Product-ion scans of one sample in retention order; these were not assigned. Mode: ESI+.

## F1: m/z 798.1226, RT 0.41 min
strong (>30%): 160.0762
medium (5-30%): 161.0790 177.1026 622.0296

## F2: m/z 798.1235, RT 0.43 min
strong (>30%): 160.0762
medium (5-30%): 161.0794 177.1030 622.0287

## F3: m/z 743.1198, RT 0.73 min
strong (>30%): 622.0301
medium (5-30%): 105.0697 122.0992 404.1516 623.0364

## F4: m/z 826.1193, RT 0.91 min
strong (>30%): 188.0705 622.0286
medium (5-30%): 205.0968 623.0319

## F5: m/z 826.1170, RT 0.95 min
strong (>30%): 622.0286
medium (5-30%): 188.0712 203.0525 205.0981 623.0323
weak (<5%): 189.0743 644.0149

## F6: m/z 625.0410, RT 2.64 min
strong (>30%): 622.0290
medium (5-30%): 540.0059 623.0314
weak (<5%): 477.9888 558.0168

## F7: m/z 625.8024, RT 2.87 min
strong (>30%): 622.0289 623.0316
medium (5-30%): 540.0056 541.0065 624.0341

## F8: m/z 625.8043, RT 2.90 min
strong (>30%): 622.0296 623.0316
medium (5-30%): 477.9924 540.0065 541.0085 558.0164 624.0331
weak (<5%): 393.9684 475.9946

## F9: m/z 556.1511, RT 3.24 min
strong (>30%): 153.0192 553.2474
medium (5-30%): 126.0539 132.0864 141.1022 154.0171 169.0956 203.1048 252.1366 273.0761 274.0783 300.1545 446.2391 551.2717 554.2479
weak (<5%): 349.1905

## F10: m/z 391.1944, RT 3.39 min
strong (>30%): 391.1939
medium (5-30%): 177.0549 229.1398
weak (<5%): 145.0301 199.0362 215.0511

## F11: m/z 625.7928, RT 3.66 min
strong (>30%): 622.0288 623.0325
medium (5-30%): 457.2067 457.7074 477.9884 535.7606 536.2628 540.0068 541.0101 624.0342 625.7931
weak (<5%): 393.9699 536.7645 558.0183 616.7874

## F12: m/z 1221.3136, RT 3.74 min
strong (>30%): 303.0506
medium (5-30%): 304.0536 465.1036

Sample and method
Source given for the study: food metagenome
Acquired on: maXis
Run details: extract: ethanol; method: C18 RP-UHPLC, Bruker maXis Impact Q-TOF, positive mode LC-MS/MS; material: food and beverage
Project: Global Foodomics dataset 3500
Tags: food
